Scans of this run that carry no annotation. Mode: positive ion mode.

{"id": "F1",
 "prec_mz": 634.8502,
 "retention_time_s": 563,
 "peak_list": [[631.4517, 128], [614.3900, 125], [577.4186, 125], [565.4634, 110], [539.3921, 108], [514.3402, 115], [513.3632, 148], [512.3852, 168], [499.3331, 108], [489.3595, 145], [485.3570, 120], [443.3148, 115], [429.3513, 125], [413.2736, 128], [408.2800, 110], [392.2507, 128], [362.9309, 115], [362.2073, 128], [346.9038, 128], [333.2190, 165], [309.1411, 128], [294.9267, 120], [272.2421, 118], [265.1371, 118], [263.0672, 133], [255.2024, 135], [226.9533, 999], [215.1011, 148], [214.1477, 135], [200.9519, 145], [185.0899, 123], [184.0733, 135], [181.0883, 135], [173.0776, 123], [159.1149, 118], [149.1394, 120]]}

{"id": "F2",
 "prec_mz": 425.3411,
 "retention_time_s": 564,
 "peak_list": [[423.3297, 880], [423.2560, 525], [420.8928, 440], [420.2194, 389], [385.2295, 813], [385.1670, 626], [358.2700, 406], [349.1562, 931], [341.2581, 728], [255.1474, 795], [145.0166, 864], [121.0995, 948], [121.0601, 999]]}

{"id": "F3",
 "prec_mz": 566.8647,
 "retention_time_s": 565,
 "peak_list": [[565.3336, 58], [564.4453, 58], [564.4131, 104], [564.2741, 59], [552.4050, 58], [549.4714, 67], [528.3633, 58], [523.1702, 68], [507.3682, 90], [501.3612, 99], [497.3163, 59], [469.3491, 59], [455.3189, 74], [449.3677, 77], [432.3240, 101], [430.9041, 119], [430.8398, 54], [429.3003, 56], [424.3745, 68], [362.9245, 261], [325.2088, 54], [303.1403, 58], [294.9427, 194], [239.2385, 103], [235.1284, 79], [229.7489, 76], [227.9593, 166], [226.9491, 999], [215.1762, 94], [211.2127, 72], [209.1180, 58], [175.1094, 99], [160.9598, 65], [159.0742, 94], [158.9625, 104], [151.0993, 97]]}

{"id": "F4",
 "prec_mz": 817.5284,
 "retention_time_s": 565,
 "peak_list": [[815.5731, 552], [814.5917, 394], [759.5266, 605], [755.4877, 473], [705.4524, 394], [701.4883, 335], [685.4025, 361], [682.4172, 375], [645.5005, 368], [633.5356, 335], [626.3527, 526], [590.3951, 335], [560.3185, 394], [523.1740, 335], [493.2653, 355], [439.1697, 342], [433.3303, 401], [432.3161, 375], [431.3349, 335], [427.2650, 473], [413.1905, 388], [411.8768, 335], [410.3233, 598], [406.3379, 368], [404.3466, 388], [403.3067, 355], [383.2472, 420], [320.8658, 375], [288.2272, 375], [265.9530, 342], [263.0594, 335], [243.9430, 368], [237.1342, 375], [227.0596, 480], [184.0703, 999], [119.0864, 329]]}

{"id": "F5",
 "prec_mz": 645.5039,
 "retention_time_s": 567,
 "peak_list": [[611.4356, 78], [571.4888, 71], [547.4320, 98], [522.5140, 396], [521.5111, 395], [520.7276, 68], [520.5085, 999], [519.5061, 126], [518.4882, 290], [510.3389, 74], [508.3366, 73], [504.5229, 99], [504.4978, 73], [503.5031, 296], [502.4996, 665], [501.5018, 120], [501.4907, 138], [500.4958, 108], [497.2710, 68], [389.2917, 75], [371.2774, 73], [363.1467, 98], [315.0719, 85], [281.2581, 69], [265.2738, 154], [264.2669, 490], [249.1594, 68], [245.2200, 66], [231.0423, 66], [226.9470, 66], [212.0353, 78], [169.1593, 71], [161.1066, 85], [158.9616, 83], [149.1319, 80], [126.0353, 65]]}

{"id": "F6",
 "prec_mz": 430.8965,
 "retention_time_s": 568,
 "peak_list": [[429.2950, 211], [428.3430, 138], [412.3329, 101], [411.3999, 147], [393.2856, 123], [373.2300, 126], [363.3194, 104], [228.1793, 126], [227.9479, 169], [226.9476, 310], [201.1425, 138], [201.0861, 89], [184.8830, 132], [177.1267, 159], [164.1360, 165], [158.9628, 999]]}

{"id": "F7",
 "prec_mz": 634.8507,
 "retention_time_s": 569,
 "peak_list": [[633.1392, 78], [615.0721, 99], [587.3133, 68], [576.3431, 84], [575.3906, 77], [564.4097, 89], [553.4049, 78], [502.3871, 84], [501.3828, 117], [499.4011, 68], [488.8854, 70], [465.3091, 68], [455.3305, 70], [362.9202, 107], [361.2965, 84], [357.1474, 83], [319.2668, 70], [319.1175, 74], [296.9551, 90], [294.9397, 216], [292.9288, 75], [285.2344, 68], [280.8916, 70], [275.1344, 87], [251.1633, 77], [242.9429, 80], [227.9539, 123], [226.9514, 999], [210.0394, 114], [206.1237, 89], [200.9507, 92], [179.0682, 72], [166.0513, 70], [158.9630, 118], [150.1250, 108], [125.0622, 68]]}

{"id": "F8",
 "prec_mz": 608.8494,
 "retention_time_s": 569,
 "peak_list": [[606.9012, 155], [606.3963, 263], [593.4933, 163], [590.5008, 123], [589.4470, 137], [541.3502, 140], [526.3419, 132], [523.3373, 175], [517.3946, 143], [507.2952, 166], [502.3496, 126], [475.3524, 120], [474.9923, 112], [472.9027, 143], [435.2908, 126], [411.3151, 166], [406.9957, 120], [404.9130, 286], [362.9194, 126], [338.9339, 132], [337.9241, 238], [336.9270, 619], [322.1573, 163], [304.1591, 175], [281.1085, 200], [253.2904, 115], [233.1088, 163], [226.9485, 172], [207.0906, 132], [205.2332, 115], [202.9530, 192], [200.9515, 999], [179.0602, 129], [174.1306, 115], [158.9608, 140], [150.1268, 115]]}

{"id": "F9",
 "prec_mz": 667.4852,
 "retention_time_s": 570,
 "peak_list": [[665.4764, 191], [665.3635, 167], [599.4139, 130], [569.3857, 138], [567.4451, 135], [561.5089, 125], [560.6954, 156], [560.4921, 490], [559.4930, 257], [558.4925, 220], [543.4879, 286], [542.4894, 681], [540.4659, 151], [506.4085, 127], [482.3470, 122], [482.2465, 125], [445.2967, 130], [427.8823, 143], [419.1220, 138], [412.2161, 127], [391.2442, 135], [387.1140, 159], [362.9281, 162], [334.2789, 127], [327.1779, 146], [271.0959, 135], [226.9499, 469], [224.1451, 127], [213.1256, 127], [211.1082, 164], [200.9520, 159], [175.9555, 143], [163.1154, 127], [158.9610, 146], [150.1197, 140], [148.0142, 999]]}

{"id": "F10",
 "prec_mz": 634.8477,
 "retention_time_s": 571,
 "peak_list": [[632.4581, 102], [632.4087, 135], [616.5296, 111], [599.4578, 137], [598.4349, 113], [577.4635, 123], [569.4121, 146], [569.3740, 113], [566.8932, 97], [565.4291, 125], [539.4031, 106], [520.3600, 120], [501.8329, 97], [501.3845, 120], [468.3066, 104], [430.9100, 272], [430.7730, 94], [399.9922, 94], [393.2820, 94], [373.1728, 102], [362.9227, 298], [338.1946, 94], [309.2130, 158], [309.1779, 163], [294.9337, 305], [279.1535, 94], [229.1124, 104], [226.9513, 999], [212.1186, 90], [193.1237, 111], [171.0847, 111], [165.0912, 97], [159.0061, 142], [158.9614, 135], [138.0911, 125], [107.0846, 106]]}

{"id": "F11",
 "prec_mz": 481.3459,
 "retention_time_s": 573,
 "peak_list": [[479.3520, 999], [479.2336, 465], [479.0165, 376], [478.5419, 336], [466.2318, 682], [459.7698, 712], [441.3503, 386], [441.3025, 376], [439.3479, 534], [421.2871, 326], [395.3241, 406], [393.2297, 336], [346.2823, 178], [340.2904, 514], [311.1785, 158], [293.1805, 702], [283.0835, 445], [258.8984, 376], [197.1136, 445], [195.1057, 396], [181.0789, 475], [179.0706, 406], [159.0785, 613], [124.9375, 682], [107.9717, 623], [107.0802, 475]]}

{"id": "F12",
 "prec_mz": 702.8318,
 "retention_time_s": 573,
 "peak_list": [[700.4642, 104], [700.2430, 139], [699.5901, 128], [699.3585, 108], [643.4254, 111], [642.4111, 124], [639.5052, 100], [638.8447, 128], [617.4599, 108], [616.3798, 111], [562.5616, 108], [533.2902, 108], [499.3603, 100], [475.3647, 111], [430.8996, 202], [419.9321, 160], [389.1596, 124], [362.9204, 559], [362.0795, 137], [349.1956, 97], [347.2422, 115], [345.1389, 104], [306.9381, 124], [294.9294, 208], [289.1360, 115], [285.1029, 102], [277.2872, 100], [263.1749, 147], [249.1421, 97], [245.2060, 124], [227.9631, 193], [226.9497, 999], [200.9503, 115], [158.9604, 210], [155.1646, 121], [109.0289, 128]]}

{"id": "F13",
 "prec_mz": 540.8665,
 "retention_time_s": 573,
 "peak_list": [[538.5886, 140], [538.4159, 145], [538.3809, 152], [538.1822, 135], [537.5591, 105], [523.4093, 130], [521.8169, 162], [520.4948, 100], [511.3366, 95], [508.3304, 145], [495.4012, 206], [483.3524, 95], [481.3685, 122], [476.2155, 93], [474.8311, 118], [463.3442, 120], [457.3279, 93], [413.2744, 118], [407.3123, 110], [404.9132, 86], [404.3055, 108], [404.2574, 91], [386.1581, 98], [374.2721, 145], [362.9283, 115], [337.9232, 98], [336.9258, 411], [270.9785, 159], [268.9792, 108], [252.8690, 86], [227.1490, 145], [226.9481, 157], [200.9519, 999], [156.0707, 140], [135.0186, 154], [104.1068, 132]]}

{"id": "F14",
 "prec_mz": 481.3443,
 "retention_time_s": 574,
 "peak_list": [[479.3466, 684], [476.6819, 356], [465.2392, 753], [443.3421, 684], [442.2993, 643], [441.3832, 684], [441.2936, 451], [440.3369, 684], [439.3493, 999], [439.3118, 602], [438.2404, 821], [433.2469, 547], [427.1872, 492], [282.1310, 684], [265.9629, 492], [243.9276, 547], [231.2171, 520], [202.0613, 698], [197.1143, 588], [177.0820, 616], [163.0799, 917], [147.0728, 793], [104.1112, 725]]}

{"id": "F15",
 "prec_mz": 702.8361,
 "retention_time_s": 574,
 "peak_list": [[700.4817, 72], [699.4924, 52], [699.4030, 53], [685.4604, 55], [682.4541, 62], [655.4524, 74], [634.4329, 62], [620.4599, 56], [603.4360, 70], [547.2665, 62], [544.8761, 62], [518.8678, 56], [499.3664, 72], [485.9162, 69], [423.2802, 66], [405.1836, 59], [389.3140, 70], [385.1862, 57], [378.3154, 59], [363.9235, 63], [362.9215, 297], [349.2637, 58], [331.1463, 66], [310.9304, 52], [309.1292, 57], [294.9416, 113], [269.1107, 76], [262.2468, 66], [235.1923, 57], [227.9525, 134], [226.9496, 999], [197.0766, 69], [191.7820, 52], [158.9636, 71], [154.0614, 61], [150.1466, 80]]}

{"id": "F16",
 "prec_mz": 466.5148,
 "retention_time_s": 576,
 "peak_list": [[464.5058, 550], [464.4010, 683], [464.0474, 616], [442.8294, 816], [425.3529, 733], [425.1682, 566], [420.3193, 949], [407.1914, 683], [393.2924, 516], [390.3340, 583], [360.3239, 849], [358.2906, 583], [355.1257, 816], [329.1810, 600], [270.3216, 999], [255.2122, 949], [242.2851, 649], [237.1142, 799], [226.9531, 999], [217.0321, 849], [212.2475, 899], [209.1047, 616], [139.1135, 683], [135.1147, 982], [129.9961, 683], [121.0629, 982]]}

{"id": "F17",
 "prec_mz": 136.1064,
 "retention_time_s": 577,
 "peak_list": [[134.1133, 67], [134.0974, 288], [132.0758, 55], [124.0746, 44], [123.0923, 68], [123.0084, 40], [122.8341, 37], [122.0904, 60], [121.0888, 999], [120.0815, 374], [119.0707, 80], [118.0662, 51], [115.0561, 75], [108.1049, 51], [107.0721, 61], [106.0657, 283], [105.0547, 116], [104.0345, 23], [95.0869, 68], [95.0694, 46], [94.0667, 134], [93.0698, 68], [93.0544, 53], [91.0536, 58]]}

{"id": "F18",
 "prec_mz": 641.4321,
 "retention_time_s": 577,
 "peak_list": [[639.5338, 326], [639.4485, 653], [603.4532, 346], [603.4190, 373], [575.5215, 320], [574.6815, 320], [574.4453, 420], [573.4542, 999], [520.5060, 832], [519.5020, 945], [515.3807, 453], [507.3609, 433], [505.3412, 366], [502.4840, 659], [498.2884, 406], [488.3209, 333], [478.4279, 326], [441.3976, 393], [441.2519, 393], [424.2530, 373], [413.2209, 340], [396.3487, 353], [377.3035, 360], [362.9196, 346], [341.2224, 406], [337.9255, 393], [326.3198, 320], [283.2598, 440], [280.2766, 320], [264.2638, 366], [262.2567, 886], [256.2581, 386], [193.1191, 400], [171.0830, 366], [107.0933, 340], [91.0514, 420]]}

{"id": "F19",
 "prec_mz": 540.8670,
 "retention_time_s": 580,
 "peak_list": [[537.7978, 181], [526.4584, 108], [520.5753, 140], [501.4558, 87], [499.3189, 108], [497.3508, 114], [475.3894, 125], [471.3365, 87], [467.3139, 146], [459.3247, 154], [458.3400, 96], [456.3141, 105], [423.3060, 157], [338.7780, 102], [336.9416, 146], [326.9128, 137], [324.0333, 143], [319.2257, 143], [318.1776, 93], [311.2928, 146], [309.1231, 125], [306.8947, 111], [298.9179, 102], [283.2762, 140], [283.1121, 143], [277.1895, 111], [264.2625, 134], [254.8809, 154], [226.9570, 108], [200.9521, 999], [169.0480, 154], [158.1071, 119], [146.9815, 122], [135.0010, 99], [129.9912, 128], [107.9682, 105]]}

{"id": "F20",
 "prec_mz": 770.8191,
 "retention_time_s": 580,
 "peak_list": [[768.6219, 95], [708.4817, 111], [681.4478, 101], [639.3417, 107], [626.5094, 127], [591.8342, 107], [520.4957, 117], [477.3527, 113], [472.9019, 95], [466.5211, 101], [438.8919, 101], [432.9127, 131], [431.9251, 119], [430.9173, 332], [419.3517, 99], [411.2162, 97], [404.2639, 111], [403.3111, 95], [391.3047, 105], [378.9709, 101], [365.1823, 121], [364.1693, 127], [362.9241, 243], [354.1578, 107], [298.9627, 133], [294.9364, 318], [269.2094, 103], [252.8990, 152], [252.8737, 101], [226.9506, 999], [207.1317, 138], [192.9142, 125], [184.0718, 220], [158.9653, 210], [150.1324, 107], [138.0354, 99]]}

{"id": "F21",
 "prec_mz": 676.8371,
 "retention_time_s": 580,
 "peak_list": [[674.7470, 182], [658.4844, 148], [641.4637, 160], [640.4393, 143], [638.4765, 140], [637.4812, 145], [609.3628, 154], [608.3428, 143], [607.3650, 145], [603.4329, 182], [598.4225, 157], [587.4173, 143], [472.9087, 218], [468.2738, 207], [451.3241, 148], [423.1947, 157], [417.1741, 148], [405.0246, 196], [385.1600, 157], [378.9184, 151], [359.1792, 185], [342.9373, 137], [336.9276, 434], [327.9788, 154], [327.2007, 154], [310.9277, 137], [309.1336, 137], [307.8787, 151], [286.9457, 137], [226.9569, 431], [222.1185, 160], [205.1259, 151], [200.9518, 999], [184.0715, 291], [155.1060, 157], [104.1054, 143]]}

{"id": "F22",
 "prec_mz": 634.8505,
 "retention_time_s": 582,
 "peak_list": [[632.4922, 90], [579.3454, 89], [555.2712, 87], [548.3989, 78], [544.8626, 104], [519.3580, 71], [491.3364, 74], [461.3392, 86], [435.3500, 75], [391.3151, 72], [363.2824, 72], [362.9199, 137], [343.2204, 77], [336.9279, 107], [320.1787, 102], [305.1812, 69], [301.1960, 95], [298.1574, 89], [294.9261, 81], [280.8957, 68], [265.2042, 78], [265.0681, 78], [263.1264, 83], [251.1576, 68], [249.0740, 71], [227.9575, 74], [226.9509, 999], [225.0731, 71], [203.0982, 90], [192.1075, 71], [187.0683, 83], [185.0946, 69], [172.1148, 71], [158.9629, 285], [149.0975, 102], [147.0802, 81]]}

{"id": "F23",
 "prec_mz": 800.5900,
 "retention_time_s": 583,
 "peak_list": [[800.5840, 297], [784.5616, 166], [684.4568, 147], [622.5403, 162], [621.5585, 428], [620.5569, 644], [603.5441, 209], [602.5511, 906], [584.5442, 197], [498.8852, 147], [466.5323, 224], [404.9104, 238], [404.3326, 143], [394.8895, 164], [392.3402, 188], [330.3323, 145], [329.3274, 247], [328.3201, 999], [310.2977, 164], [292.2658, 402], [280.2606, 188], [276.2366, 247], [275.2360, 739], [274.2496, 342], [257.2317, 281], [226.9521, 390], [184.0691, 247], [183.1794, 190], [171.0819, 140], [155.1771, 155], [155.1400, 143], [148.1170, 157], [136.1357, 147], [135.1159, 143], [95.0844, 169], [90.9787, 152]]}

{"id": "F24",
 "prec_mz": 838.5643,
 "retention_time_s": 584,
 "peak_list": [[836.5851, 205], [822.6029, 176], [819.4608, 220], [668.4306, 173], [642.5416, 139], [639.4220, 476], [634.8845, 210], [611.3837, 205], [566.8906, 159], [498.9005, 381], [468.5175, 186], [467.5293, 186], [466.5266, 242], [455.3521, 142], [441.2866, 132], [430.9147, 999], [387.1765, 144], [378.9153, 161], [377.3259, 237], [376.3219, 264], [375.3557, 144], [362.9242, 689], [313.1173, 190], [312.1115, 286], [294.9339, 254], [279.1235, 156], [256.1174, 151], [226.9483, 643], [203.0437, 139], [202.0415, 156], [201.0320, 327], [184.0714, 154], [179.0710, 137], [174.0861, 149], [173.0871, 164], [154.1279, 137]]}

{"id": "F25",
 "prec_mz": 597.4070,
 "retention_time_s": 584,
 "peak_list": [[595.4139, 335], [595.3698, 196], [595.3085, 227], [575.7143, 324], [564.3535, 216], [560.8320, 201], [554.3874, 345], [541.3970, 175], [538.3912, 360], [529.4287, 180], [521.4409, 232], [499.8463, 227], [488.8727, 278], [473.2897, 227], [464.4141, 247], [430.9216, 227], [415.2845, 227], [380.3539, 175], [336.9367, 324], [336.1772, 324], [312.3142, 180], [311.2951, 180], [299.1921, 232], [243.9430, 206], [242.9183, 175], [240.0699, 293], [226.9538, 999], [218.9141, 175], [216.9222, 232], [200.9436, 268], [191.1347, 175], [174.9511, 216], [158.9636, 227], [150.0904, 324], [136.0500, 335], [97.0703, 324]]}

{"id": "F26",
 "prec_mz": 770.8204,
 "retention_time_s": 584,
 "peak_list": [[768.5848, 82], [767.5166, 49], [707.4940, 60], [671.1305, 60], [654.1990, 48], [634.3973, 71], [566.8809, 52], [552.3806, 56], [500.9905, 47], [497.8195, 46], [495.2828, 49], [477.3770, 48], [465.3438, 59], [446.9023, 48], [433.3418, 48], [430.9108, 84], [405.3235, 47], [379.3376, 57], [363.9421, 88], [363.9179, 46], [362.9240, 223], [354.9359, 49], [353.9055, 46], [348.2487, 58], [336.9367, 74], [294.9396, 82], [283.0273, 53], [246.0050, 65], [230.9355, 64], [227.0925, 47], [226.9486, 999], [216.0583, 48], [208.1288, 53], [184.0757, 121], [158.9636, 83], [143.8134, 68]]}

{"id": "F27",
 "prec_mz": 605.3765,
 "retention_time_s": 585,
 "peak_list": [[603.4810, 206], [603.4660, 133], [573.4626, 123], [572.4622, 147], [569.4901, 115], [541.4248, 184], [535.3616, 125], [494.2742, 120], [493.2641, 155], [490.3170, 113], [488.2876, 128], [472.3549, 150], [469.3040, 137], [461.3298, 115], [460.3404, 125], [447.3105, 177], [419.3623, 120], [404.9149, 120], [389.2940, 137], [377.3131, 174], [341.3016, 115], [329.0633, 115], [294.9326, 137], [291.2726, 157], [285.1943, 137], [265.9599, 331], [226.9455, 226], [226.0796, 123], [225.0732, 223], [207.1022, 118], [200.9517, 999], [187.0707, 120], [179.1003, 145], [149.0924, 128], [129.0802, 111], [121.0993, 142]]}

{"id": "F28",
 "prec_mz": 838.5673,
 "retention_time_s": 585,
 "peak_list": [[836.5901, 200], [773.4977, 197], [705.5139, 210], [704.5865, 200], [652.8540, 197], [639.4393, 237], [637.2759, 244], [634.8667, 241], [633.4384, 174], [573.4498, 190], [567.2971, 190], [554.3870, 164], [498.9010, 241], [467.5241, 170], [448.2055, 164], [434.6696, 204], [431.9241, 167], [430.9179, 999], [423.3378, 177], [362.9248, 765], [337.0955, 217], [336.9388, 321], [335.0888, 164], [310.2547, 177], [268.9583, 194], [242.9288, 230], [228.0784, 174], [226.9496, 942], [225.1873, 284], [207.0574, 167], [201.0347, 170], [200.9518, 227], [184.0732, 187], [159.9645, 174], [151.0729, 167], [128.1442, 184]]}

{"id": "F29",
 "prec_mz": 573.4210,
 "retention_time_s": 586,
 "peak_list": [[571.4435, 368], [571.4351, 999], [571.3553, 199], [570.4131, 173], [558.4337, 169], [553.0150, 182], [548.3960, 277], [540.3953, 281], [524.8256, 221], [507.3519, 311], [499.3729, 173], [498.3683, 242], [483.2501, 255], [463.3005, 216], [457.3270, 190], [441.3390, 182], [432.3130, 160], [419.2910, 216], [417.2884, 203], [401.3008, 177], [371.1627, 156], [356.3413, 160], [341.3083, 264], [289.1348, 246], [281.1548, 246], [267.1890, 190], [246.1155, 225], [243.9317, 182], [233.1041, 221], [227.9562, 225], [226.9497, 372], [209.1129, 182], [200.9513, 251], [158.9617, 169], [124.0368, 212], [107.0871, 229]]}

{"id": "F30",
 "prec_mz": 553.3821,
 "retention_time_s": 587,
 "peak_list": [[551.8362, 721], [551.6365, 999], [551.5417, 443], [551.3661, 531], [550.4113, 468], [536.3917, 468], [505.1847, 721], [504.1921, 519], [486.3555, 582], [485.3611, 696], [471.5618, 822], [467.2672, 519], [458.3321, 493], [437.2346, 481], [417.2316, 733], [407.3153, 607], [404.3205, 696], [363.2609, 519], [336.9312, 607], [316.0869, 557], [281.2437, 519], [280.8900, 708], [272.1337, 468], [268.0714, 822], [265.1046, 620], [255.1037, 645], [245.1517, 607], [228.0214, 519], [227.9583, 544], [227.0997, 632], [226.9524, 683], [200.9575, 455], [187.0608, 544], [173.0906, 594], [158.9668, 468], [105.0682, 557]]}

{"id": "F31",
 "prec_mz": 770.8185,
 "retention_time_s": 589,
 "peak_list": [[768.5778, 192], [768.4458, 103], [733.4410, 105], [713.4855, 111], [711.5890, 93], [711.5210, 93], [710.5223, 93], [701.5115, 93], [650.3891, 97], [634.4844, 131], [569.4683, 95], [561.3855, 109], [518.4997, 109], [507.4901, 89], [498.9112, 105], [439.2253, 107], [431.9213, 97], [430.9561, 129], [430.9174, 289], [403.3176, 89], [391.3091, 99], [391.1982, 121], [362.9269, 382], [361.1733, 103], [295.9352, 101], [294.9385, 378], [271.0934, 105], [266.9642, 97], [250.0837, 123], [248.0672, 95], [237.1012, 105], [226.9520, 999], [197.9862, 107], [158.9652, 243], [107.9682, 103], [90.9791, 115]]}

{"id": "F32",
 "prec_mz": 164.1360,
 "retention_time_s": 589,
 "peak_list": [[150.1222, 106], [149.1177, 359], [148.1125, 284], [146.0971, 77], [138.9744, 106], [138.0913, 92], [136.1315, 67], [136.1083, 314], [135.1036, 971], [134.0962, 999], [123.1647, 35], [122.0981, 45], [121.0801, 105], [120.9944, 39], [120.0806, 136], [119.0768, 127], [117.0711, 90], [107.0724, 62], [103.0520, 32], [96.0813, 101], [93.0714, 88], [91.0569, 80]]}

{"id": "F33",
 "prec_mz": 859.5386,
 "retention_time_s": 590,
 "peak_list": [[857.5083, 283], [813.4509, 229], [812.8817, 253], [679.4479, 253], [677.5456, 721], [676.8876, 253], [676.8483, 249], [666.8337, 273], [662.5801, 234], [645.5054, 999], [629.4257, 229], [602.4544, 244], [560.9839, 234], [526.3171, 268], [519.4034, 258], [515.8852, 278], [467.5464, 328], [465.2632, 239], [462.3872, 229], [447.9177, 492], [447.8899, 253], [430.9100, 557], [417.3360, 313], [384.8469, 229], [379.9215, 487], [336.9172, 244], [311.9352, 229], [310.9272, 234], [306.2251, 303], [261.2167, 278], [226.9540, 616], [192.0027, 239], [184.0791, 368], [158.9617, 234], [150.1297, 234], [137.0595, 239]]}

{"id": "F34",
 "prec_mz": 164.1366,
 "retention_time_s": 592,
 "peak_list": [[150.1219, 111], [149.1202, 98], [148.1132, 197], [147.0993, 50], [146.0945, 59], [137.1199, 50], [136.9289, 59], [136.1080, 105], [135.1034, 999], [134.0941, 600], [132.0821, 42], [122.0905, 75], [121.0862, 118], [120.0801, 146], [118.9648, 80], [117.0580, 60], [115.0534, 46], [108.0733, 63], [107.0729, 63], [106.0637, 58], [100.9534, 54], [93.0655, 37]]}

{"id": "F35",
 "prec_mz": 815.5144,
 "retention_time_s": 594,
 "peak_list": [[813.5767, 946], [798.6080, 482], [786.8243, 447], [764.6189, 631], [702.8439, 438], [652.4395, 508], [625.3872, 447], [614.8214, 500], [611.4211, 491], [610.8259, 535], [603.5679, 447], [602.5534, 473], [566.8719, 701], [565.4891, 482], [498.9015, 491], [492.4924, 622], [472.9146, 789], [444.8897, 465], [404.9107, 526], [393.2978, 465], [378.9117, 456], [368.8948, 570], [361.3085, 508], [336.9242, 999], [326.8974, 465], [298.1446, 807], [275.1646, 465], [264.9188, 438], [242.9216, 614], [226.9536, 631], [200.9510, 447], [150.1198, 429], [149.9296, 429], [146.9835, 508], [129.9863, 517], [118.9670, 473]]}

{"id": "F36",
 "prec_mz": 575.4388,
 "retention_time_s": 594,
 "peak_list": [[573.4973, 446], [573.4466, 999], [572.4471, 345], [536.3018, 221], [533.4022, 244], [486.4032, 198], [480.3519, 235], [473.4026, 198], [461.4029, 207], [448.3385, 221], [445.3320, 193], [432.3153, 203], [421.0475, 207], [404.3047, 207], [368.8987, 253], [364.3032, 198], [361.2631, 253], [353.1873, 267], [351.1817, 318], [338.3449, 309], [336.9114, 267], [329.2369, 226], [285.1777, 267], [284.9089, 239], [249.1806, 207], [247.1365, 267], [243.9525, 332], [242.9402, 235], [239.9714, 285], [226.9515, 226], [219.1675, 276], [200.9541, 221], [171.1239, 253], [165.1194, 230], [165.0887, 221], [158.9623, 419]]}

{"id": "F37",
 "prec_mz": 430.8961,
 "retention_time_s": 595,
 "peak_list": [[429.3268, 135], [429.2176, 91], [428.2945, 140], [428.2369, 155], [394.2935, 98], [387.3572, 101], [387.1144, 98], [385.2137, 116], [385.1590, 118], [375.2290, 106], [311.3026, 71], [299.3612, 98], [227.9604, 123], [226.9508, 332], [164.1440, 157], [158.9626, 999], [150.1223, 98], [143.0865, 130], [107.0847, 103], [90.9786, 433]]}

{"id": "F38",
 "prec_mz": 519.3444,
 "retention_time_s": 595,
 "peak_list": [[517.7217, 258], [517.4772, 175], [517.4138, 342], [517.3672, 272], [516.4003, 154], [516.2963, 154], [501.4100, 300], [485.2805, 300], [479.3451, 279], [465.3745, 286], [459.2809, 286], [455.3187, 251], [431.2775, 244], [423.0102, 224], [413.0049, 119], [408.2663, 286], [408.2301, 363], [407.2414, 999], [363.2216, 314], [317.2226, 293], [295.0998, 175], [283.1147, 258], [263.2598, 328], [250.8832, 370], [239.1276, 398], [235.1313, 272], [226.9519, 300], [217.1042, 342], [200.9554, 335], [161.0935, 272], [158.9637, 363], [141.0111, 126], [104.1092, 370]]}

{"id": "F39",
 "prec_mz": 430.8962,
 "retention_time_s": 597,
 "peak_list": [[429.3469, 134], [429.3382, 78], [373.3647, 61], [373.0571, 49], [346.2681, 61], [340.3021, 80], [329.1209, 78], [295.0924, 110], [275.1444, 93], [227.9690, 97], [226.9495, 514], [200.9422, 112], [164.1437, 158], [160.9695, 132], [159.9711, 117], [158.9960, 49], [158.9629, 999], [153.0476, 156], [90.9769, 107]]}

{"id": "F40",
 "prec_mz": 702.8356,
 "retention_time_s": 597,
 "peak_list": [[700.4728, 278], [683.4777, 70], [668.5187, 86], [644.3456, 70], [639.4559, 69], [638.4235, 77], [612.4148, 69], [591.3960, 73], [569.0766, 83], [566.8712, 81], [537.9154, 61], [521.5088, 73], [519.5200, 88], [517.4012, 64], [515.3732, 82], [502.8718, 79], [495.4331, 65], [485.3541, 70], [461.3638, 92], [457.3160, 64], [454.3289, 68], [430.9105, 174], [362.9243, 322], [338.3444, 65], [321.1437, 77], [320.1483, 96], [294.9366, 161], [282.1038, 87], [281.0952, 96], [263.1689, 74], [262.2432, 61], [239.1210, 62], [227.0024, 68], [226.9496, 999], [162.9424, 68], [158.9640, 140]]}

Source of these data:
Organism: Acropora yongei
Instrument: maXis
Preparation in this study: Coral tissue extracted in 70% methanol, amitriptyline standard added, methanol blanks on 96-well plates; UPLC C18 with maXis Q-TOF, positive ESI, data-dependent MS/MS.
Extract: 70% methanol
Method: C18 UPLC, positive ESI, maXis Q-TOF
Material: coral tissue extract
Study: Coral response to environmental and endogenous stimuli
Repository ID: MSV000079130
